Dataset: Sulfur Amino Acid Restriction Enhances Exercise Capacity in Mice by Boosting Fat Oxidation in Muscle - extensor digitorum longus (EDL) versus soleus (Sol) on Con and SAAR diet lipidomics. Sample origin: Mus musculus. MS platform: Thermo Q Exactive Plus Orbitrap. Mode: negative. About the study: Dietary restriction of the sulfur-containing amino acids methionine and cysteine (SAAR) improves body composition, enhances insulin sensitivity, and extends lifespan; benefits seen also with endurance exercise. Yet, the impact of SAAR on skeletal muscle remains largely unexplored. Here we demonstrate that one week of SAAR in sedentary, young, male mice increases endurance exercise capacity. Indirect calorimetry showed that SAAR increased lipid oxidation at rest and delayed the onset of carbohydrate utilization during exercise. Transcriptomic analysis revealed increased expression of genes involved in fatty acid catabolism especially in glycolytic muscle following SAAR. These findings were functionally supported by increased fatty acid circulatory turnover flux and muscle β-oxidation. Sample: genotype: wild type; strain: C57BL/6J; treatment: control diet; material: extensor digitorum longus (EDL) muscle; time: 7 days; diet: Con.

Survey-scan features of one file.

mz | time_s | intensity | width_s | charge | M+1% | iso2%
748.387 | 1119 | 7.3e4 | 105 | - | - | -
204.940 | 1119 | 7.0e4 | 142 | - | - | -
888.543 | 1120 | 3.3e5 | 11 | 1 | 46 | -
885.902 | 1120 | 2.8e5 | 10 | 1 | 54 | -
810.757 | 1120 | 2.5e5 | 11 | 1 | 48 | -
760.279 | 1120 | 1.6e5 | 20 | - | - | -
639.465 | 1120 | 9.5e4 | 15 | - | - | -
765.770 | 1120 | 7.2e4 | 31 | - | - | -
283.413 | 1120 | 6.8e4 | 18 | - | - | -
994.793 | 1120 | 6.5e4 | 13 | - | - | -
766.730 | 1121 | 2.0e5 | 11 | 1 | 73 | -
998.767 | 1121 | 1.6e5 | 148 | - | - | -
270.216 | 1121 | 6.4e4 | 31 | - | - | -
647.672 | 1123 | 1.6e5 | 25 | 1 | 53 | -
717.573 | 1123 | 6.5e4 | 10 | - | - | -
725.560 | 1124 | 2.9e5 | 25 | - | - | -
742.972 | 1124 | 9.7e4 | 15 | - | - | -
761.285 | 1124 | 8.5e4 | 18 | - | - | -
744.266 | 1124 | 8.5e4 | 18 | - | - | -
255.101 | 1124 | 7.7e4 | 17 | - | - | -
769.350 | 1124 | 7.2e4 | 25 | - | - | -
863.617 | 1124 | 7.1e4 | 10 | - | - | -
425.364 | 1124 | 7.0e4 | 48 | - | - | -
421.204 | 1124 | 6.4e4 | 11 | - | - | -
997.764 | 1126 | 2.5e5 | 148 | - | - | -
793.541 | 1126 | 1.4e5 | 39 | 1 | 51 | 74
820.558 | 1126 | 1.0e5 | 46 | - | - | -
283.112 | 1126 | 8.4e4 | 54 | - | - | -
355.112 | 1126 | 6.9e4 | 21 | - | - | -
778.730 | 1126 | 6.7e4 | 7 | - | - | -
653.611 | 1126 | 6.5e4 | 29 | - | - | -
479.185 | 1126 | 6.4e4 | 17 | - | - | -
507.515 | 1127 | 4.7e5 | 17 | 1 | 38 | -
533.530 | 1127 | 7.2e4 | 10 | - | - | -
881.473 | 1128 | 5.4e5 | 13 | 1 | 48 | 13
854.457 | 1128 | 3.1e5 | 13 | 1 | 51 | 42
978.465 | 1128 | 1.1e5 | 11 | - | - | -
991.813 | 1128 | 7.9e4 | 148 | - | - | -
680.638 | 1130 | 8.6e4 | 39 | - | - | -
661.917 | 1131 | 6.5e4 | 35 | - | - | -
